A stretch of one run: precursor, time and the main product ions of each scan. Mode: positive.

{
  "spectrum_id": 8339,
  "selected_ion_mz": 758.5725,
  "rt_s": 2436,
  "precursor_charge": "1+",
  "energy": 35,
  "mass": [518.0423, 740.0618, 517.0953, 515.9502, 443.9565, 441.9315, 442.8742, 429.0670, 427.0933, 428.0458],
  "y": [1.00, 0.46, 0.43, 0.37, 0.25, 0.19, 0.15, 0.14, 0.12, 0.08]
}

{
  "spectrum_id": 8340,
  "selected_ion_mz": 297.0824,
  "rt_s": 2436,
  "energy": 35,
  "mass": [281.0797],
  "y": [1.00]
}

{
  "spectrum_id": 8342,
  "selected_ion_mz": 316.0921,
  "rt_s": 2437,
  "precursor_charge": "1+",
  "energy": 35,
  "mass": [298.0962, 260.9290, 224.0751, 288.1977, 275.1211, 273.9831, 286.3022, 278.9392, 271.3329, 293.8252],
  "y": [1.00, 0.45, 0.42, 0.31, 0.28, 0.15, 0.14, 0.10, 0.09, 0.09]
}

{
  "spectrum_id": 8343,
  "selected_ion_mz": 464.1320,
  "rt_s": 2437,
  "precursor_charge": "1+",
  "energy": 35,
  "mass": [445.3590, 446.3633, 209.0020, 194.1430, 195.0420, 206.8704, 420.6800, 351.1652, 448.3883, 291.1218],
  "y": [1.00, 0.66, 0.52, 0.44, 0.44, 0.29, 0.28, 0.27, 0.25, 0.25]
}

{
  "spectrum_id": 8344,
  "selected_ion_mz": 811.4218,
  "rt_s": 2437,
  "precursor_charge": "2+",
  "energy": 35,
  "mass": [736.5930, 680.1010, 737.4876, 788.0754, 1164.5271, 666.1008, 722.7173, 1165.5249, 680.9269, 793.6314],
  "y": [1.00, 0.51, 0.22, 0.18, 0.17, 0.16, 0.11, 0.11, 0.10, 0.09]
}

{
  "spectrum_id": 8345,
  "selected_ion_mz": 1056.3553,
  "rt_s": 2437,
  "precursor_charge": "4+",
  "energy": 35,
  "mass": [1024.3160, 1239.2534, 1098.4207, 1014.8406, 1272.0920, 1101.7241, 956.2000, 731.0174, 1161.3115, 1364.6417],
  "y": [1.00, 0.97, 0.67, 0.64, 0.60, 0.58, 0.57, 0.56, 0.52, 0.50]
}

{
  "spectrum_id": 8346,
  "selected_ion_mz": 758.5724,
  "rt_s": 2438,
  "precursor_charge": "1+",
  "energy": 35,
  "mass": [518.1397, 444.0496, 516.1304, 517.1533, 739.9583, 442.1028, 443.1271, 427.1935, 502.2935, 429.1312],
  "y": [1.00, 0.40, 0.35, 0.34, 0.34, 0.28, 0.21, 0.20, 0.15, 0.10]
}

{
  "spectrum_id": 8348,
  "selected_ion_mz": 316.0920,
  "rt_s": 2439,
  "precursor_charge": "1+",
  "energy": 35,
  "mass": [297.9373, 261.1631, 224.1192, 272.9681, 308.9537, 280.3143, 307.3159, 246.0536, 295.0395, 295.8252],
  "y": [1.00, 0.32, 0.14, 0.11, 0.09, 0.08, 0.08, 0.07, 0.07, 0.07]
}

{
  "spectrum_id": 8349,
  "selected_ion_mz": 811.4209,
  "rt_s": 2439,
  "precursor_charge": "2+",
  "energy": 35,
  "mass": [736.6161, 680.0923, 788.0876, 737.4625, 1164.6301, 722.6693, 1165.5706, 1221.6298, 665.7969, 681.1357],
  "y": [1.00, 0.49, 0.18, 0.18, 0.17, 0.12, 0.09, 0.08, 0.08, 0.07]
}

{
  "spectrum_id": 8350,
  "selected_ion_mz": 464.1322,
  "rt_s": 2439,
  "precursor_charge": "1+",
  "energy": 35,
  "mass": [195.0965, 449.2191, 209.2157, 445.4142, 446.3595, 436.1145, 192.8645, 405.7033, 449.9049, 447.1362],
  "y": [1.00, 0.84, 0.52, 0.50, 0.46, 0.29, 0.26, 0.24, 0.24, 0.23]
}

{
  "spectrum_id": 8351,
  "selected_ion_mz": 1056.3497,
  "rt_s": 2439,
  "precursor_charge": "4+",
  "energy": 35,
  "mass": [1272.1063, 918.6958, 409.3275, 853.1367, 1239.1560, 1215.2759, 1259.5890, 1301.0786, 940.3433, 855.1072],
  "y": [1.00, 0.59, 0.43, 0.43, 0.37, 0.27, 0.26, 0.26, 0.16, 0.15]
}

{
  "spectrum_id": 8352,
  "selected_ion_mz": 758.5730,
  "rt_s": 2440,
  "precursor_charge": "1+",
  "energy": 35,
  "mass": [518.1436, 740.0240, 517.1318, 516.0242, 443.9720, 441.9829, 428.9529, 442.9661, 426.9676, 502.3730],
  "y": [1.00, 0.43, 0.39, 0.36, 0.35, 0.30, 0.14, 0.14, 0.12, 0.11]
}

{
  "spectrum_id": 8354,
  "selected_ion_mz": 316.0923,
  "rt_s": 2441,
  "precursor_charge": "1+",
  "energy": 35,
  "mass": [298.2323, 249.3013, 284.2282, 261.1473, 272.9132, 297.2104, 288.0844, 279.2998, 280.2494, 271.1187],
  "y": [1.00, 0.28, 0.27, 0.26, 0.24, 0.24, 0.23, 0.22, 0.18, 0.13]
}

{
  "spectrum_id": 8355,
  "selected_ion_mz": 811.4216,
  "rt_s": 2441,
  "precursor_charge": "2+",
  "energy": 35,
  "mass": [736.6113, 680.1336, 788.1393, 1164.5742, 737.5891, 1165.5730, 722.7119, 793.2046, 666.5770, 1065.5085],
  "y": [1.00, 0.50, 0.20, 0.18, 0.16, 0.12, 0.12, 0.08, 0.07, 0.07]
}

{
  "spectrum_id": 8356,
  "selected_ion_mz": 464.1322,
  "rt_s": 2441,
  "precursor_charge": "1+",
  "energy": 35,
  "mass": [446.3465, 445.3085, 449.0334, 440.7882, 195.1163, 209.1277, 252.2151, 399.2785, 227.1514, 178.9565],
  "y": [1.00, 0.76, 0.65, 0.63, 0.58, 0.49, 0.41, 0.39, 0.35, 0.34]
}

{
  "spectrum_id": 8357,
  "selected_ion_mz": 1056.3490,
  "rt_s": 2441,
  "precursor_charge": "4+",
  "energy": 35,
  "mass": [1036.5325, 869.6207, 1301.0883, 1239.1975, 1271.8995, 897.7687, 1156.5833, 1184.6387, 682.0724, 1993.9719],
  "y": [1.00, 0.94, 0.80, 0.77, 0.66, 0.58, 0.57, 0.57, 0.55, 0.51]
}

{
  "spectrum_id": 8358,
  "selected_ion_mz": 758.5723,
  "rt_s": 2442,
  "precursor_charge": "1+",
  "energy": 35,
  "mass": [518.0364, 516.0356, 517.0460, 443.9686, 740.0660, 441.9496, 429.1220, 442.9469, 427.1475, 502.3790],
  "y": [1.00, 0.46, 0.36, 0.33, 0.27, 0.23, 0.13, 0.12, 0.12, 0.07]
}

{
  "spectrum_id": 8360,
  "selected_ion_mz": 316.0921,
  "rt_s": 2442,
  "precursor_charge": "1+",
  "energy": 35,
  "mass": [298.1316, 260.9901, 297.2649, 274.9647, 273.0757, 249.1348, 274.1758, 263.1385, 120.1262, 256.2772],
  "y": [1.00, 0.37, 0.35, 0.31, 0.28, 0.12, 0.11, 0.10, 0.08, 0.07]
}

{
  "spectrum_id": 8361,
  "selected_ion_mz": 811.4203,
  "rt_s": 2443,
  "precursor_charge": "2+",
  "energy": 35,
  "mass": [736.6027, 679.8121, 680.5229, 1164.5996, 737.5919, 788.1490, 722.6389, 1165.6575, 666.5810, 793.1898],
  "y": [1.00, 0.37, 0.28, 0.20, 0.17, 0.13, 0.11, 0.09, 0.08, 0.08]
}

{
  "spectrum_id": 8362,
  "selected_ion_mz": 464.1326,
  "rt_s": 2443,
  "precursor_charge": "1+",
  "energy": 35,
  "mass": [445.3569, 209.0029, 448.9491, 195.1233, 434.3058, 405.1039, 418.1591, 193.2150, 424.8653, 427.4591],
  "y": [1.00, 0.67, 0.64, 0.48, 0.41, 0.37, 0.35, 0.34, 0.31, 0.29]
}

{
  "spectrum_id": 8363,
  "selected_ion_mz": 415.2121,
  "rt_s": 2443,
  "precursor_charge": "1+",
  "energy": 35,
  "mass": [119.0704, 295.1507, 133.0961, 368.8236, 277.1013, 397.2827, 127.1309, 246.9998, 151.1469, 327.0416],
  "y": [1.00, 0.35, 0.31, 0.21, 0.16, 0.10, 0.08, 0.07, 0.07, 0.07]
}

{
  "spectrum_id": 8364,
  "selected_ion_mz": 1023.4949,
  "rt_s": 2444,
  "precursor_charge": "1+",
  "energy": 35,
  "mass": [890.7319, 779.1710, 966.3699, 860.6768, 891.3560, 758.3035, 780.1424, 1005.6244, 981.9509, 576.0878],
  "y": [1.00, 0.41, 0.40, 0.35, 0.33, 0.33, 0.25, 0.23, 0.20, 0.13]
}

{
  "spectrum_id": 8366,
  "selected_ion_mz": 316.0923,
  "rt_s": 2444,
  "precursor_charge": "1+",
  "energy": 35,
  "mass": [298.0949, 224.1283, 261.0067, 274.8660, 288.1499, 308.0211, 273.1398, 307.1529, 280.1708, 269.2763],
  "y": [1.00, 0.27, 0.21, 0.18, 0.11, 0.11, 0.10, 0.09, 0.08, 0.08]
}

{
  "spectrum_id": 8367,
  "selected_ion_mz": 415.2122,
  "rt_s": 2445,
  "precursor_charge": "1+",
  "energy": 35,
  "mass": [119.0671, 295.2194, 133.1721, 277.0585, 368.8808, 127.1110, 279.1659, 246.9935, 397.2684, 259.0901],
  "y": [1.00, 0.38, 0.24, 0.24, 0.11, 0.11, 0.10, 0.09, 0.08, 0.05]
}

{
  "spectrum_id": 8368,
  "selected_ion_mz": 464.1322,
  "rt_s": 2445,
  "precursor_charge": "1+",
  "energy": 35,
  "mass": [445.1665, 445.8708, 418.0763, 195.0550, 194.1549, 193.2257, 408.3230, 446.9471, 419.2154, 208.0315],
  "y": [1.00, 0.94, 0.46, 0.41, 0.36, 0.28, 0.27, 0.27, 0.27, 0.25]
}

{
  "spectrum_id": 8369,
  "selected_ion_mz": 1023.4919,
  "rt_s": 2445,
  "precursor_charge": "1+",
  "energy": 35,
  "mass": [681.3890, 977.1577, 934.5640, 561.2222, 555.2988, 943.7603, 861.4886, 779.0118, 1010.1060, 607.2583],
  "y": [1.00, 0.94, 0.57, 0.55, 0.53, 0.46, 0.44, 0.38, 0.37, 0.33]
}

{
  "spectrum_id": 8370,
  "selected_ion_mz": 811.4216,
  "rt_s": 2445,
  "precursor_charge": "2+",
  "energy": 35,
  "mass": [737.1936, 736.3557, 679.8069, 680.4184, 1164.5662, 788.1285, 722.6247, 1165.6006, 665.8152, 681.0394],
  "y": [1.00, 0.93, 0.47, 0.39, 0.30, 0.28, 0.21, 0.15, 0.12, 0.12]
}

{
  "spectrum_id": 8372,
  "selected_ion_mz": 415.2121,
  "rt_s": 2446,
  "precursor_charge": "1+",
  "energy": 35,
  "mass": [119.0766, 295.1099, 133.0912, 277.0504, 127.0692, 279.1653, 368.8133, 247.0081, 397.1754, 151.0086],
  "y": [1.00, 0.38, 0.20, 0.16, 0.10, 0.09, 0.09, 0.08, 0.06, 0.06]
}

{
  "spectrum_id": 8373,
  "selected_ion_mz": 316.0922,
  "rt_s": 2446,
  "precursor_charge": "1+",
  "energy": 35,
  "mass": [298.1213, 261.0655, 307.3353, 249.1528, 224.1570, 223.1513, 288.1515, 280.3199, 275.1226, 283.2339],
  "y": [1.00, 0.97, 0.50, 0.49, 0.24, 0.23, 0.23, 0.23, 0.20, 0.17]
}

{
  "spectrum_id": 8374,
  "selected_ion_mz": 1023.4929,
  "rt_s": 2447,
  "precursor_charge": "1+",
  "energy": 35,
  "mass": [973.6818, 865.8807, 681.1404, 858.1171, 892.6857, 837.9222, 1005.1743, 891.0182, 792.0522, 784.1360],
  "y": [1.00, 0.33, 0.31, 0.29, 0.20, 0.20, 0.15, 0.15, 0.13, 0.12]
}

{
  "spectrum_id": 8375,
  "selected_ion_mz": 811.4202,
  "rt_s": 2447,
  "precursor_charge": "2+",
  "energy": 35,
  "mass": [736.6023, 680.1064, 737.4843, 788.1365, 1164.5574, 1165.5564, 722.3704, 681.0228, 1065.4340, 723.1763],
  "y": [1.00, 0.43, 0.20, 0.16, 0.13, 0.10, 0.08, 0.08, 0.07, 0.06]
}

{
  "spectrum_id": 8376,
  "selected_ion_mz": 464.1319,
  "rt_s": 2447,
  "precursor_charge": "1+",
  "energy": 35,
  "mass": [445.3770, 446.4417, 209.1530, 195.1139, 277.1732, 454.7888, 371.7712, 461.9321, 227.0586, 192.9272],
  "y": [1.00, 0.84, 0.73, 0.62, 0.47, 0.45, 0.36, 0.33, 0.30, 0.28]
}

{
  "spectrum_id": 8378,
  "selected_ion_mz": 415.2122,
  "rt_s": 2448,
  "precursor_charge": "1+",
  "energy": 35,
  "mass": [119.0700, 295.1738, 133.1213, 277.0727, 368.8096, 127.0576, 279.0886, 397.2188, 246.9426, 259.0062],
  "y": [1.00, 0.40, 0.20, 0.19, 0.11, 0.10, 0.09, 0.08, 0.08, 0.08]
}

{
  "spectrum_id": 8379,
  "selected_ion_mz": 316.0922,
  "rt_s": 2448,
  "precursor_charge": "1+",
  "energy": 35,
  "mass": [298.1716, 288.6849, 260.9380, 273.1270, 248.9872, 297.3280, 308.7513, 279.2238, 224.1282, 280.3209],
  "y": [1.00, 0.37, 0.27, 0.24, 0.22, 0.21, 0.17, 0.16, 0.14, 0.13]
}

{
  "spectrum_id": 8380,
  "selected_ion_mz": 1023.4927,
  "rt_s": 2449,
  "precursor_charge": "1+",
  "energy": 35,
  "mass": [1008.8048, 665.9329, 681.2585, 890.9662, 911.2732, 554.1155, 861.5281, 668.1257, 563.0956, 609.2131],
  "y": [1.00, 0.56, 0.49, 0.48, 0.37, 0.31, 0.25, 0.24, 0.23, 0.20]
}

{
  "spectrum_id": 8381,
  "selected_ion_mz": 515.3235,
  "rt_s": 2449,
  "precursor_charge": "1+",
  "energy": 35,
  "mass": [469.1086, 381.1038, 501.1474, 500.0622, 499.0873],
  "y": [1.00, 0.05, 0.04, 0.03, 0.02]
}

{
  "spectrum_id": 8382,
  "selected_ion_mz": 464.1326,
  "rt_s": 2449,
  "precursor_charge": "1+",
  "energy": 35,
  "mass": [446.3867, 195.1802, 208.9730, 433.1302, 336.2951, 408.0703, 419.2032, 226.1397, 454.7396, 410.8210],
  "y": [1.00, 0.86, 0.86, 0.69, 0.56, 0.55, 0.47, 0.46, 0.40, 0.39]
}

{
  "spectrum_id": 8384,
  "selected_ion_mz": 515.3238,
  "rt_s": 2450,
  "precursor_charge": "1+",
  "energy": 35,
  "mass": [469.1073, 501.1185, 486.5504, 381.1069, 500.0279],
  "y": [1.00, 0.07, 0.06, 0.04, 0.03]
}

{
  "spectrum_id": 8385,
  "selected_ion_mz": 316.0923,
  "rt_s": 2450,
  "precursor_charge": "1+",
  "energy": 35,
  "mass": [298.1582, 288.0520, 261.0144, 224.1673, 297.2242, 223.2106, 274.7646, 272.1903, 293.1666, 299.1048],
  "y": [1.00, 0.27, 0.25, 0.18, 0.15, 0.15, 0.14, 0.12, 0.08, 0.08]
}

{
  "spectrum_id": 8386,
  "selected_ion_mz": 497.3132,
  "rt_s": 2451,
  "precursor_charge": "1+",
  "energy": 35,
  "mass": [335.2931, 443.3900, 479.2563, 461.2616, 351.4043, 369.2506, 261.3281, 243.1696, 387.3480, 327.2384],
  "y": [1.00, 0.29, 0.28, 0.23, 0.18, 0.17, 0.17, 0.12, 0.08, 0.08]
}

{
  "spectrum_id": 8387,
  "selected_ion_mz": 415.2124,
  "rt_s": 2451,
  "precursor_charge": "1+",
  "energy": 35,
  "mass": [119.0727, 277.0843, 295.2293, 133.1610, 368.8102, 279.1564, 397.2500, 127.0662, 327.1428, 396.1746],
  "y": [1.00, 0.30, 0.26, 0.22, 0.14, 0.13, 0.10, 0.09, 0.08, 0.07]
}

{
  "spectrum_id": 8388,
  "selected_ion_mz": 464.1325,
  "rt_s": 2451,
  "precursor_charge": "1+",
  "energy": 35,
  "mass": [445.3953, 209.1847, 446.3756, 194.0655, 417.8151, 195.0202, 372.1070, 435.8685, 208.1924, 454.4387],
  "y": [1.00, 0.70, 0.56, 0.53, 0.39, 0.39, 0.35, 0.34, 0.33, 0.31]
}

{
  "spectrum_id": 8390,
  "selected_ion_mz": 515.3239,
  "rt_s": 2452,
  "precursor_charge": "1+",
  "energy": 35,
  "mass": [469.0582, 501.1022, 500.0482, 499.1240, 486.3171, 381.0477, 497.2140, 498.1370, 335.1066, 425.0798],
  "y": [1.00, 0.11, 0.08, 0.07, 0.06, 0.04, 0.03, 0.03, 0.03, 0.02]
}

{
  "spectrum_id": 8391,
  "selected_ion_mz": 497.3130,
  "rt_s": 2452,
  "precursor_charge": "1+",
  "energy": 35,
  "mass": [335.2458, 479.2879, 443.2718, 461.3922, 261.2245, 369.3092, 351.3275, 243.2069, 303.3496, 377.2628],
  "y": [1.00, 0.33, 0.30, 0.23, 0.21, 0.19, 0.15, 0.10, 0.08, 0.08]
}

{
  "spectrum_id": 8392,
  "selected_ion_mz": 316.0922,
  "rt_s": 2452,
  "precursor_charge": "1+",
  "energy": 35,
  "mass": [298.2914, 260.9877, 273.0267, 280.2809, 224.0252, 287.1125, 263.0708, 290.8508, 288.3283, 244.3040],
  "y": [1.00, 0.40, 0.13, 0.13, 0.13, 0.12, 0.12, 0.12, 0.11, 0.10]
}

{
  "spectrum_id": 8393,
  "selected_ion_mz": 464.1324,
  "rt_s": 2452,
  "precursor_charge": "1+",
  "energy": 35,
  "mass": [445.2869, 209.1026, 449.1487, 277.1260, 407.8166, 226.2680, 377.7295, 418.3513, 439.2479, 195.0296],
  "y": [1.00, 0.40, 0.35, 0.28, 0.27, 0.26, 0.26, 0.25, 0.23, 0.22]
}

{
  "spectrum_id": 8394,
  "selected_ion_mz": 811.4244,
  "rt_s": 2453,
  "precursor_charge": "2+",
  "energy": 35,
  "mass": [736.3806, 737.1207, 680.1207, 666.1394, 788.6102, 1164.5272, 722.6371, 681.0452, 787.8721, 1165.5957],
  "y": [1.00, 0.87, 0.78, 0.30, 0.22, 0.22, 0.22, 0.17, 0.16, 0.16]
}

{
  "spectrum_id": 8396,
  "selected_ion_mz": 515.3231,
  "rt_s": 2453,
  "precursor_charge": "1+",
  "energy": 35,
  "mass": [469.2030, 501.0896, 499.9687, 499.0486, 424.8803, 496.8229, 292.9637, 486.3007, 497.9684, 380.9667],
  "y": [1.00, 0.39, 0.21, 0.20, 0.11, 0.07, 0.07, 0.06, 0.06, 0.04]
}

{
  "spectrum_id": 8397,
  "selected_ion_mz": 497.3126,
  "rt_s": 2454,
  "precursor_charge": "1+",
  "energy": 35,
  "mass": [335.2737, 479.2327, 443.4278, 461.2279, 261.2560, 369.3026, 351.2839, 243.2453, 317.3042, 315.3196],
  "y": [1.00, 0.31, 0.26, 0.19, 0.19, 0.19, 0.15, 0.10, 0.09, 0.08]
}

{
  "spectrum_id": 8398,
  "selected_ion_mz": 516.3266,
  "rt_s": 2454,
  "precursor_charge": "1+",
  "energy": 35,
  "mass": [501.0548, 500.2408, 498.1169, 295.0842, 278.9973, 470.1880, 502.0310, 369.1406, 499.0563, 263.0400],
  "y": [1.00, 0.13, 0.06, 0.05, 0.04, 0.04, 0.03, 0.03, 0.03, 0.02]
}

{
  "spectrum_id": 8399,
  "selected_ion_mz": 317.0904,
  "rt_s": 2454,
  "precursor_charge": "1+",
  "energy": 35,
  "mass": [299.2673, 261.0393, 151.1645, 298.3630, 207.1931, 271.2267, 281.1087, 133.0409, 223.0906, 274.0263],
  "y": [1.00, 0.49, 0.35, 0.29, 0.26, 0.20, 0.18, 0.18, 0.18, 0.18]
}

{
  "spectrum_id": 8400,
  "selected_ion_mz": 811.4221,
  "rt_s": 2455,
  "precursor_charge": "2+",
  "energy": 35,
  "mass": [736.6049, 680.5218, 679.8287, 737.5449, 1164.5378, 666.0693, 722.7574, 1165.6345, 788.5849, 787.8387],
  "y": [1.00, 0.29, 0.24, 0.16, 0.14, 0.12, 0.12, 0.11, 0.11, 0.10]
}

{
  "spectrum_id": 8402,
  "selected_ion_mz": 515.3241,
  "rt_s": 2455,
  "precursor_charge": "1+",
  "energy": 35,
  "mass": [469.1823, 499.9734, 499.0324, 501.0025, 497.2111, 293.0590, 424.9681, 498.0728, 353.2695, 277.0373],
  "y": [1.00, 0.53, 0.41, 0.32, 0.24, 0.16, 0.16, 0.12, 0.10, 0.08]
}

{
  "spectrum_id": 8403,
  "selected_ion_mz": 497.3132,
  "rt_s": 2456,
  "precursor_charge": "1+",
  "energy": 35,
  "mass": [335.3216, 443.4156, 479.3206, 461.2716, 261.3139, 351.3519, 369.2598, 173.0970, 303.3002, 333.2646],
  "y": [1.00, 0.25, 0.25, 0.20, 0.20, 0.16, 0.14, 0.08, 0.08, 0.08]
}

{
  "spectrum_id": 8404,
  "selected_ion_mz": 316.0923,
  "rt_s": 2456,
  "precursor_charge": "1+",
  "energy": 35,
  "mass": [298.2050, 223.9721, 261.0640, 273.0436, 287.2250, 307.0812, 280.2337, 270.2262, 245.2675, 222.9960],
  "y": [1.00, 0.23, 0.20, 0.16, 0.13, 0.13, 0.12, 0.11, 0.09, 0.09]
}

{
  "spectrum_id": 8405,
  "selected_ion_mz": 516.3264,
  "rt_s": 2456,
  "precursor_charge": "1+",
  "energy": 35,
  "mass": [500.9238, 498.0376, 502.0341, 295.0171],
  "y": [1.00, 0.04, 0.03, 0.03]
}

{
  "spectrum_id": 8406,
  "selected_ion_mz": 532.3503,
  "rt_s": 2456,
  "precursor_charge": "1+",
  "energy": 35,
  "mass": [378.3998, 474.3019, 514.4606, 488.8360, 497.5481, 286.3027, 516.0173, 486.3397, 522.7491, 472.7071],
  "y": [1.00, 0.95, 0.93, 0.71, 0.68, 0.56, 0.47, 0.45, 0.45, 0.44]
}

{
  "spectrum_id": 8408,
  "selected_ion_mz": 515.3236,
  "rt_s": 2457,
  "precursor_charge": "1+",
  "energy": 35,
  "mass": [469.1458, 500.0495, 501.1102, 499.0727, 424.8496, 497.0732, 293.1350, 498.2015, 483.0953, 261.0061],
  "y": [1.00, 0.83, 0.68, 0.58, 0.36, 0.24, 0.21, 0.19, 0.11, 0.09]
}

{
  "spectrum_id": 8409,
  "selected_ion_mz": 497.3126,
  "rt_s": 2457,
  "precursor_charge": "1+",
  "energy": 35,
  "mass": [335.3104, 479.2840, 443.2984, 461.4016, 369.2886, 261.2420, 351.3880, 243.2502, 303.3552, 317.3589],
  "y": [1.00, 0.35, 0.29, 0.26, 0.21, 0.17, 0.17, 0.11, 0.10, 0.08]
}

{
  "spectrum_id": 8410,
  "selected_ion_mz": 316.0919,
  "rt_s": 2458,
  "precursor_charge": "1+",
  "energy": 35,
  "mass": [298.1137, 260.8262, 297.1537, 273.0139, 300.3018, 224.0985, 288.2446, 258.8502, 250.8766, 307.3823],
  "y": [1.00, 0.34, 0.20, 0.18, 0.16, 0.16, 0.14, 0.09, 0.07, 0.06]
}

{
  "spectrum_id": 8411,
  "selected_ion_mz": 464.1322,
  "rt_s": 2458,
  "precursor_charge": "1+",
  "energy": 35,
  "mass": [195.2099, 209.0592, 269.2490, 447.1837, 421.1521, 193.2467, 454.5041, 389.4616, 356.1895, 208.0525],
  "y": [1.00, 0.70, 0.63, 0.32, 0.30, 0.29, 0.29, 0.23, 0.22, 0.22]
}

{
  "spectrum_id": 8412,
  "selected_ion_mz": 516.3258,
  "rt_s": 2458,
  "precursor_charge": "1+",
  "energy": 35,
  "mass": [501.0631, 500.2883, 498.0260, 295.1288, 470.1666, 502.1935, 425.9769, 294.1953],
  "y": [1.00, 0.13, 0.06, 0.04, 0.03, 0.02, 0.02, 0.02]
}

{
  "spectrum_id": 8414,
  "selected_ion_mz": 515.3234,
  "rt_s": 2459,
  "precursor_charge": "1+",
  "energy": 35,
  "mass": [499.9537, 499.0058, 501.0402, 469.1982, 496.9694, 293.0845, 498.1483, 424.9786, 277.0777, 260.9566],
  "y": [1.00, 0.87, 0.82, 0.66, 0.45, 0.28, 0.27, 0.27, 0.23, 0.10]
}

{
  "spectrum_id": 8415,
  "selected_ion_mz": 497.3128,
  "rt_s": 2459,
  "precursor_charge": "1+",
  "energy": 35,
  "mass": [335.2524, 479.2642, 443.3469, 351.3174, 261.2602, 461.3381, 369.3250, 327.3640, 333.2985, 405.2560],
  "y": [1.00, 0.27, 0.23, 0.17, 0.17, 0.16, 0.14, 0.07, 0.07, 0.07]
}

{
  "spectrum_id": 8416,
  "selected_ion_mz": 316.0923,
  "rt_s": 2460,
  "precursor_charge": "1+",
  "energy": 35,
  "mass": [298.2104, 261.0422, 273.2855, 307.9762, 260.1540, 279.0233, 204.0733, 133.1482, 250.8429, 255.2881],
  "y": [1.00, 0.25, 0.13, 0.11, 0.10, 0.10, 0.10, 0.09, 0.08, 0.08]
}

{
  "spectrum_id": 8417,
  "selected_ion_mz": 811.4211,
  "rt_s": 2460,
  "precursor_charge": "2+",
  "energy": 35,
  "mass": [737.0303, 736.3304, 680.0838, 788.1269, 1164.5212, 722.6227, 681.0157, 1165.5275, 665.7840, 666.4841],
  "y": [1.00, 0.87, 0.74, 0.29, 0.28, 0.23, 0.17, 0.17, 0.13, 0.13]
}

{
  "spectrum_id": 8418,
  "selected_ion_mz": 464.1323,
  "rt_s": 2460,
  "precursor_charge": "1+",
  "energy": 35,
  "mass": [445.3048, 446.3346, 209.2241, 195.0686, 192.9576, 435.3300, 281.1502, 454.4930, 193.9083, 282.2583],
  "y": [1.00, 0.95, 0.93, 0.70, 0.53, 0.42, 0.37, 0.36, 0.36, 0.29]
}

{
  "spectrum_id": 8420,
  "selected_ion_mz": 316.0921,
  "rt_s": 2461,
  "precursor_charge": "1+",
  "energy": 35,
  "mass": [298.1628, 260.9977, 288.0934, 297.3418, 280.1679, 274.9124, 308.1601, 284.0729, 273.8677, 256.2050],
  "y": [1.00, 0.40, 0.17, 0.15, 0.14, 0.13, 0.12, 0.08, 0.08, 0.07]
}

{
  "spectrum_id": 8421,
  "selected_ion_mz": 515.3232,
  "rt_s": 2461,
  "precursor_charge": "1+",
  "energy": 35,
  "mass": [501.1328, 500.0205, 498.9908, 469.1121, 424.9007, 497.1237, 293.0058, 498.0947, 277.1054, 425.9695],
  "y": [1.00, 0.54, 0.36, 0.22, 0.21, 0.18, 0.17, 0.10, 0.10, 0.07]
}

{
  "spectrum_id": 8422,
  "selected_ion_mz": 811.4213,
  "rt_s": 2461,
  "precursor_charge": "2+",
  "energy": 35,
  "mass": [736.6132, 680.0835, 788.0839, 1164.5962, 737.5479, 680.9874, 1165.5527, 723.0870, 722.3854, 665.8483],
  "y": [1.00, 0.48, 0.17, 0.16, 0.15, 0.10, 0.09, 0.09, 0.09, 0.08]
}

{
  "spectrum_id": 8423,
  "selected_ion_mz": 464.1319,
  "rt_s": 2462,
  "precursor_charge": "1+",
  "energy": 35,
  "mass": [445.2777, 195.0573, 209.0605, 193.0855, 446.1869, 277.2917, 269.3346, 443.3414, 339.9848, 194.0625],
  "y": [1.00, 0.83, 0.70, 0.52, 0.46, 0.43, 0.38, 0.27, 0.26, 0.26]
}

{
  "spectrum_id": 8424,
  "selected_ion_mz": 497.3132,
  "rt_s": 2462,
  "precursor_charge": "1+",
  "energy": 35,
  "mass": [335.3023, 443.3268, 461.3283, 479.2780, 369.3118, 351.2629, 327.3735, 243.2116, 333.3707, 303.3550],
  "y": [1.00, 0.28, 0.26, 0.25, 0.17, 0.16, 0.11, 0.10, 0.10, 0.09]
}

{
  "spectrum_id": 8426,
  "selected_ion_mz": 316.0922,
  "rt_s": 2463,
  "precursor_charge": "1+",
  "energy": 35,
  "mass": [298.2576, 261.0684, 307.3760, 274.0669, 272.0415, 272.9974, 224.1521, 280.3434, 270.1456, 274.7766],
  "y": [1.00, 0.26, 0.23, 0.22, 0.19, 0.16, 0.16, 0.16, 0.14, 0.14]
}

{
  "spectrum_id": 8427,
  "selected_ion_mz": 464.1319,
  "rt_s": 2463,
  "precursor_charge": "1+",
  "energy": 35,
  "mass": [446.0270, 209.1205, 195.1214, 448.8622, 312.9883, 445.2516, 193.1015, 427.3861, 455.9769, 287.3263],
  "y": [1.00, 0.95, 0.87, 0.49, 0.46, 0.44, 0.43, 0.33, 0.31, 0.28]
}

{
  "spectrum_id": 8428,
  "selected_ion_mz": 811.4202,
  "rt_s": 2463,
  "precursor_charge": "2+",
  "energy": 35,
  "mass": [736.6024, 680.1176, 737.5117, 788.1042, 1164.6060, 666.0502, 1165.5688, 680.9985, 1065.4934, 801.8089],
  "y": [1.00, 0.49, 0.24, 0.18, 0.16, 0.13, 0.11, 0.09, 0.08, 0.07]
}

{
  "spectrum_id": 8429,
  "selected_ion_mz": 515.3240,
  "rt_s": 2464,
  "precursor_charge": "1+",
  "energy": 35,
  "mass": [501.0590, 500.1271, 499.0921, 424.9450, 469.1294, 497.0754, 292.9501, 498.1750, 276.9434, 260.8150],
  "y": [1.00, 0.35, 0.24, 0.13, 0.13, 0.10, 0.10, 0.06, 0.04, 0.03]
}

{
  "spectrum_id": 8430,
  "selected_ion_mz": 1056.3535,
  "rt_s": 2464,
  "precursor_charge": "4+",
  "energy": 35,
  "mass": [1023.9292, 853.5997, 918.6785, 1194.6942, 807.0896, 1366.4347, 910.5519, 730.3015, 983.8385, 1123.9363],
  "y": [1.00, 0.76, 0.61, 0.58, 0.56, 0.51, 0.50, 0.48, 0.43, 0.41]
}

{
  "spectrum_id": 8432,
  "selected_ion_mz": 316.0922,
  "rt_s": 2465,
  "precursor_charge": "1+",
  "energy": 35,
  "mass": [298.3113, 261.0189, 272.9231, 294.2457, 308.3076, 288.1102, 274.2843, 223.1553, 224.0727, 202.0377],
  "y": [1.00, 0.38, 0.21, 0.18, 0.17, 0.15, 0.14, 0.12, 0.12, 0.11]
}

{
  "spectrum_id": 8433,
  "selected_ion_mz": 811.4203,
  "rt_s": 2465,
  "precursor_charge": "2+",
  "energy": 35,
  "mass": [737.0947, 736.3553, 680.5334, 679.7849, 788.0969, 1164.5480, 666.0768, 722.5932, 793.6752, 1165.5437],
  "y": [1.00, 0.96, 0.52, 0.41, 0.34, 0.28, 0.19, 0.18, 0.17, 0.16]
}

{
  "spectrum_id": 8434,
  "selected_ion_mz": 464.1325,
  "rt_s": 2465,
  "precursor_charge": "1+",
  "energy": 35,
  "mass": [445.2935, 267.2132, 209.1300, 446.4327, 324.1875, 194.0457, 194.9828, 268.1653, 427.0754, 262.1858],
  "y": [1.00, 0.73, 0.66, 0.62, 0.56, 0.47, 0.46, 0.43, 0.32, 0.25]
}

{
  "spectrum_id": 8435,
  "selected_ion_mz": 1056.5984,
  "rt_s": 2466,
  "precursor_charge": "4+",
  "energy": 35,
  "mass": [1272.1008, 852.5801, 508.4809, 971.8740, 905.2626, 918.6130, 1313.1915, 1400.7523, 801.0620, 1753.4044],
  "y": [1.00, 0.89, 0.84, 0.83, 0.83, 0.77, 0.57, 0.56, 0.52, 0.45]
}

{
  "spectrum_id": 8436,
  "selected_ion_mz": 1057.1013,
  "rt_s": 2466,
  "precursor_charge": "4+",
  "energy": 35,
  "mass": [1272.4606, 918.7572, 1194.1652, 1301.4082, 1239.2910, 919.5247, 1194.9783, 409.2481, 1259.8035, 854.2601],
  "y": [1.00, 0.46, 0.35, 0.28, 0.28, 0.27, 0.26, 0.22, 0.19, 0.15]
}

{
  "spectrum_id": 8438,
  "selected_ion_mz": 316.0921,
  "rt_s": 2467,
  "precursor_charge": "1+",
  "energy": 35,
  "mass": [298.1157, 260.8834, 307.1106, 224.1075, 210.2530, 275.0329, 294.1712, 287.1996, 280.1248, 285.3318],
  "y": [1.00, 0.24, 0.20, 0.19, 0.16, 0.15, 0.11, 0.10, 0.10, 0.09]
}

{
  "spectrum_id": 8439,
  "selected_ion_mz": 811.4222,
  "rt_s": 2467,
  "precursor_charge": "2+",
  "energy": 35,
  "mass": [736.6283, 680.1673, 788.1009, 1164.5859, 737.5941, 666.0159, 722.6951, 681.1098, 793.2564, 1165.5823],
  "y": [1.00, 0.54, 0.17, 0.17, 0.16, 0.11, 0.10, 0.10, 0.10, 0.09]
}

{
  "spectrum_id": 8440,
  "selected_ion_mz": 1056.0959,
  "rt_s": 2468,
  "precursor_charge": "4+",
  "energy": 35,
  "mass": [1086.7434, 869.9348, 1038.9025, 1020.9280, 912.5106, 1023.9404, 778.4399, 1316.9514, 783.7089, 502.4064],
  "y": [1.00, 0.51, 0.50, 0.46, 0.41, 0.40, 0.40, 0.38, 0.36, 0.36]
}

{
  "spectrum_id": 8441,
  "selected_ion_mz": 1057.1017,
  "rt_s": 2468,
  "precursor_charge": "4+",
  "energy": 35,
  "mass": [1272.5518, 919.0470, 1194.2937, 1301.4773, 409.3358, 919.8624, 853.1483, 1239.0752, 1260.0259, 1239.7509],
  "y": [1.00, 0.31, 0.27, 0.25, 0.17, 0.15, 0.15, 0.13, 0.13, 0.10]
}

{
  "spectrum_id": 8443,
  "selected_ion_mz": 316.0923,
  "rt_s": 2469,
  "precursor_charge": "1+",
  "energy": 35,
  "mass": [298.1162, 297.3219, 261.1426, 210.0495, 288.1129, 308.2866, 224.0843, 274.3181, 273.3049, 278.9837],
  "y": [1.00, 0.67, 0.53, 0.33, 0.31, 0.26, 0.22, 0.16, 0.14, 0.14]
}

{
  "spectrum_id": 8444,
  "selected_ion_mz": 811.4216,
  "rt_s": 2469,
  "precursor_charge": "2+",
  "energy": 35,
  "mass": [736.5836, 680.0952, 788.0771, 737.4988, 1164.5841, 666.1046, 722.6009, 1165.5393, 681.0020, 1065.5049],
  "y": [1.00, 0.47, 0.21, 0.20, 0.17, 0.14, 0.13, 0.10, 0.09, 0.08]
}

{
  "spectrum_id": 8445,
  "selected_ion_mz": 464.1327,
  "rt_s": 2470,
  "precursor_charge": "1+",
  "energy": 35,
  "mass": [267.1160, 195.1133, 209.0023, 445.5128, 446.3506, 454.7970, 268.2282, 409.0974, 441.2459, 434.0841],
  "y": [1.00, 0.92, 0.57, 0.54, 0.54, 0.31, 0.30, 0.30, 0.20, 0.15]
}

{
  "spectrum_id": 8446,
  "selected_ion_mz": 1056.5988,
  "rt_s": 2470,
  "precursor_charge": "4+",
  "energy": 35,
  "mass": [1272.1486, 839.1207, 854.8615, 1194.0435, 798.4401, 1229.3683, 1239.3579, 1505.8302, 918.9625, 480.0305],
  "y": [1.00, 0.23, 0.20, 0.14, 0.13, 0.13, 0.12, 0.12, 0.11, 0.11]
}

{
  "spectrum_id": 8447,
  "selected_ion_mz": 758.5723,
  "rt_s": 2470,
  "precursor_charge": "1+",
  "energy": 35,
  "mass": [518.0007, 516.9594, 443.9314, 740.0875, 515.9931, 441.8956, 442.9603, 428.9951, 427.1016, 413.2142],
  "y": [1.00, 0.39, 0.38, 0.34, 0.32, 0.23, 0.17, 0.15, 0.14, 0.08]
}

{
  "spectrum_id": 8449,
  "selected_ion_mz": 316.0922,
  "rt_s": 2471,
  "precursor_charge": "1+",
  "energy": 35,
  "mass": [298.1638, 261.0664, 224.1752, 297.3498, 307.0421, 275.0771, 307.9756, 274.2359, 223.0084, 273.1040],
  "y": [1.00, 0.28, 0.15, 0.13, 0.12, 0.12, 0.10, 0.08, 0.07, 0.06]
}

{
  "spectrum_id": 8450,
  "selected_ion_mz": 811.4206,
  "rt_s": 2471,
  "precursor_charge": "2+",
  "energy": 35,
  "mass": [736.5838, 680.1082, 1164.5657, 787.9968, 737.5617, 722.6174, 666.0515, 1165.6135, 681.0330, 1221.5789],
  "y": [1.00, 0.53, 0.19, 0.16, 0.15, 0.14, 0.14, 0.11, 0.11, 0.08]
}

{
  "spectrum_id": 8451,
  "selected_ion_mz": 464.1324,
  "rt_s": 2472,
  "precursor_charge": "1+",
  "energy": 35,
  "mass": [267.1805, 445.1200, 449.0232, 324.1461, 324.8226, 195.1383, 209.1892, 446.5250, 445.8176, 455.0083],
  "y": [1.00, 0.72, 0.62, 0.45, 0.43, 0.41, 0.35, 0.33, 0.26, 0.24]
}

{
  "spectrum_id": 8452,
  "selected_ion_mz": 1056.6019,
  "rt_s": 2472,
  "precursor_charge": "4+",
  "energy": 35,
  "mass": [1271.9951, 1024.3060, 1004.8904, 1036.4177, 871.2986, 1031.0892, 681.6161, 1449.2484, 891.6001, 1038.8154],
  "y": [1.00, 0.72, 0.61, 0.61, 0.42, 0.38, 0.38, 0.36, 0.35, 0.33]
}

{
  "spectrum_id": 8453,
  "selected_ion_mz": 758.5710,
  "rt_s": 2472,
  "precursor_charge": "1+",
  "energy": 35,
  "mass": [518.0604, 515.9852, 443.9736, 740.0341, 517.1820, 429.0112, 441.9684, 427.0405, 442.9184, 502.2509],
  "y": [1.00, 0.56, 0.49, 0.40, 0.35, 0.23, 0.22, 0.18, 0.11, 0.10]
}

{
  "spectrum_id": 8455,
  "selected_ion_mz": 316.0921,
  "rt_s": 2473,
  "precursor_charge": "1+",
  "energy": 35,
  "mass": [298.1462, 261.0793, 308.3639, 224.1521, 284.3528, 307.0862, 297.2184, 280.2850, 278.2996, 223.0054],
  "y": [1.00, 0.31, 0.25, 0.22, 0.18, 0.16, 0.13, 0.12, 0.10, 0.09]
}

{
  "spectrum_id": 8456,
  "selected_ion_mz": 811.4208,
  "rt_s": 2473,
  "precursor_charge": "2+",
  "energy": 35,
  "mass": [736.5754, 680.1385, 737.4836, 1164.5303, 722.6718, 666.0632, 788.5950, 793.2386, 787.8738, 1165.4889],
  "y": [1.00, 0.51, 0.18, 0.15, 0.13, 0.13, 0.10, 0.10, 0.09, 0.08]
}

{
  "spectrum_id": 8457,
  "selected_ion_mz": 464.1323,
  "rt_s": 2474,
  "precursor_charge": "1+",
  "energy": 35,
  "mass": [324.2869, 445.4818, 267.0774, 195.0865, 209.0516, 268.1852, 420.3591, 193.1979, 448.8476, 397.3560],
  "y": [1.00, 0.89, 0.73, 0.71, 0.70, 0.32, 0.28, 0.25, 0.22, 0.22]
}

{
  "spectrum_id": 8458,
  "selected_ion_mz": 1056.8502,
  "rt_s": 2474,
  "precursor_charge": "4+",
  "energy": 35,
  "mass": [1272.1757, 918.7930, 1194.8425, 1239.2427, 854.1688, 409.2828, 508.4075, 1193.9489, 1301.2281, 1215.6315],
  "y": [1.00, 0.51, 0.27, 0.21, 0.20, 0.19, 0.18, 0.17, 0.16, 0.16]
}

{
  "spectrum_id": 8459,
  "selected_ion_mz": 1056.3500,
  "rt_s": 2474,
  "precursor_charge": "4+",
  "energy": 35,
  "mass": [1025.4521, 1038.5740, 513.3550, 626.5520, 506.4258, 914.4332, 680.0474, 810.1179, 1554.8005, 467.3086],
  "y": [1.00, 0.87, 0.81, 0.66, 0.62, 0.52, 0.49, 0.49, 0.43, 0.42]
}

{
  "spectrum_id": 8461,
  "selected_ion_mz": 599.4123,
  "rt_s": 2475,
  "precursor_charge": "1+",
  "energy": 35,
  "mass": [221.0703, 391.2708, 507.2534, 581.4105, 427.3593, 299.3586, 203.2461, 419.3624, 247.3083, 365.2662],
  "y": [1.00, 0.36, 0.33, 0.30, 0.26, 0.21, 0.13, 0.10, 0.10, 0.08]
}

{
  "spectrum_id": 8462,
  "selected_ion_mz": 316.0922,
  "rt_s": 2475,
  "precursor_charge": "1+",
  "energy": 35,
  "mass": [298.2410, 260.9576, 303.9277, 307.2832, 273.1715, 288.1089, 224.1597, 214.1397, 314.2820, 308.1709],
  "y": [1.00, 0.42, 0.27, 0.27, 0.25, 0.18, 0.16, 0.16, 0.13, 0.12]
}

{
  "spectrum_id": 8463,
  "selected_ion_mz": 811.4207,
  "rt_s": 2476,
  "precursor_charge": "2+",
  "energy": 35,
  "mass": [736.6404, 680.0963, 1164.5935, 737.5486, 788.5840, 722.6620, 787.8748, 666.1450, 1165.5505, 681.0598],
  "y": [1.00, 0.52, 0.17, 0.16, 0.13, 0.12, 0.11, 0.11, 0.11, 0.08]
}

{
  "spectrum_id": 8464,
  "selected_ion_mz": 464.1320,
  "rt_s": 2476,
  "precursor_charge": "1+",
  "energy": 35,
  "mass": [324.3668, 445.4420, 267.1021, 195.0739, 446.4312, 209.1924, 268.0426, 448.0912, 417.1400, 428.2559],
  "y": [1.00, 0.79, 0.74, 0.53, 0.52, 0.36, 0.31, 0.23, 0.23, 0.23]
}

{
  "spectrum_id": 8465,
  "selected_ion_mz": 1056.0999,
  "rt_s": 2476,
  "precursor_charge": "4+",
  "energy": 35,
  "mass": [1124.4449, 994.8661, 1301.0707, 1241.1545, 1313.3795, 852.8263, 1260.1237, 410.6128, 543.0347, 1343.4543],
  "y": [1.00, 0.87, 0.62, 0.62, 0.56, 0.55, 0.54, 0.50, 0.45, 0.41]
}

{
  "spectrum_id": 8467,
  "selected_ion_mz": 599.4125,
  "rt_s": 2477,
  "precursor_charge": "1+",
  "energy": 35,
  "mass": [221.1403, 391.2993, 581.4785, 507.3464, 427.2922, 299.2844, 203.2375, 247.1404, 419.2893, 365.0602],
  "y": [1.00, 0.39, 0.29, 0.29, 0.23, 0.18, 0.14, 0.12, 0.11, 0.10]
}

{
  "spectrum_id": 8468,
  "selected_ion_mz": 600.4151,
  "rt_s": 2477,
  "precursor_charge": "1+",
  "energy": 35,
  "mass": [221.1425, 581.3750, 391.2751, 507.2999, 427.2548, 299.2379, 582.5270, 419.4028, 222.1604, 247.2145],
  "y": [1.00, 0.36, 0.35, 0.28, 0.21, 0.14, 0.12, 0.12, 0.11, 0.10]
}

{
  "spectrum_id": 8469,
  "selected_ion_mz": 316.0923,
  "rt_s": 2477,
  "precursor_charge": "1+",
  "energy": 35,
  "mass": [298.2048, 260.8602, 307.1261, 275.1578, 273.2108, 223.9343, 280.1957, 257.2741, 133.0736, 288.3036],
  "y": [1.00, 0.33, 0.20, 0.17, 0.16, 0.14, 0.13, 0.10, 0.09, 0.08]
}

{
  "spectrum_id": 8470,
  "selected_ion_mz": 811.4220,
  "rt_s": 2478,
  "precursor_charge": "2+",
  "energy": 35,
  "mass": [736.6127, 680.1217, 737.4837, 1164.5773, 787.8979, 722.6946, 666.0912, 788.6548, 1165.5908, 793.2854],
  "y": [1.00, 0.48, 0.19, 0.17, 0.14, 0.13, 0.11, 0.09, 0.08, 0.08]
}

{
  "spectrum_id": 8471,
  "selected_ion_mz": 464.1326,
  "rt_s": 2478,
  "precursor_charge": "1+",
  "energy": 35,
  "mass": [446.2582, 209.0501, 194.7687, 445.3861, 449.0453, 419.0781, 211.1662, 432.1643, 268.2224, 461.6996],
  "y": [1.00, 0.95, 0.94, 0.46, 0.44, 0.23, 0.22, 0.20, 0.18, 0.17]
}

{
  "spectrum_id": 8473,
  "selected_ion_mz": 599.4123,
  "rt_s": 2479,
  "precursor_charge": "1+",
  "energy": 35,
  "mass": [221.1026, 391.2405, 581.3482, 507.3036, 427.3568, 419.4351, 203.2220, 247.1976, 299.2177, 453.3061],
  "y": [1.00, 0.41, 0.35, 0.33, 0.23, 0.14, 0.14, 0.10, 0.09, 0.08]
}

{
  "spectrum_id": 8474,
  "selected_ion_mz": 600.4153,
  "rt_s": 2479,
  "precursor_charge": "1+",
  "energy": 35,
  "mass": [221.1342, 507.3458, 391.3404, 581.3942, 427.2740, 582.4606, 299.1644, 222.0983, 203.2280, 419.3301],
  "y": [1.00, 0.33, 0.32, 0.32, 0.16, 0.16, 0.16, 0.13, 0.13, 0.12]
}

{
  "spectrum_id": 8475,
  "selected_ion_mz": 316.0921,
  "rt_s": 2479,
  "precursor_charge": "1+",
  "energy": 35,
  "mass": [298.1644, 261.1027, 307.3553, 272.9832, 308.3777, 285.1327, 294.9475, 292.7140, 260.2667, 224.0750],
  "y": [1.00, 0.71, 0.23, 0.19, 0.18, 0.13, 0.12, 0.12, 0.11, 0.10]
}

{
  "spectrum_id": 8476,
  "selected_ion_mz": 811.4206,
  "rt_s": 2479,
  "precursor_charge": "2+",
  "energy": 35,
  "mass": [736.3255, 737.1202, 680.0992, 788.1236, 1164.6045, 723.0987, 1165.6130, 793.6512, 681.0644, 666.4724],
  "y": [1.00, 0.96, 0.85, 0.35, 0.30, 0.17, 0.16, 0.15, 0.13, 0.12]
}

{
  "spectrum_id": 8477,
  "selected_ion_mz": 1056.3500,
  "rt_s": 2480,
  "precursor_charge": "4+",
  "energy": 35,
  "mass": [846.1117, 1194.1909, 1248.3040, 877.4199, 1228.1567, 778.8044, 663.2684, 870.6464, 1240.1060, 1073.4941],
  "y": [1.00, 0.86, 0.77, 0.67, 0.65, 0.61, 0.58, 0.52, 0.49, 0.46]
}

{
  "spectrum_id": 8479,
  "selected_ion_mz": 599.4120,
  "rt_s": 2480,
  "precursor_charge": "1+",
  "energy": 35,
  "mass": [221.1348, 391.3560, 581.4196, 507.3062, 427.3510, 203.1377, 299.2775, 247.0885, 419.4320, 365.3728],
  "y": [1.00, 0.31, 0.30, 0.29, 0.22, 0.14, 0.11, 0.11, 0.10, 0.08]
}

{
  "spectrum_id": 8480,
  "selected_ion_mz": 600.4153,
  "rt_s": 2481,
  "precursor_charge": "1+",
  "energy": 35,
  "mass": [221.1242, 581.3789, 507.2615, 391.2466, 427.3253, 203.2382, 299.2400, 419.3292, 247.1953, 222.1538],
  "y": [1.00, 0.39, 0.36, 0.36, 0.22, 0.15, 0.15, 0.12, 0.09, 0.09]
}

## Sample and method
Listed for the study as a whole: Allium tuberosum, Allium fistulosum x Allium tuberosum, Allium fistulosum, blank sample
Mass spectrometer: LTQ-FT (Thermo Fisher Scientific)
Sample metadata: tissue: leaf; organism: Allium tuberosum; cultivar: Kinumidori
Project: Comaparaive metabolite analysis of three Allium species
Accession: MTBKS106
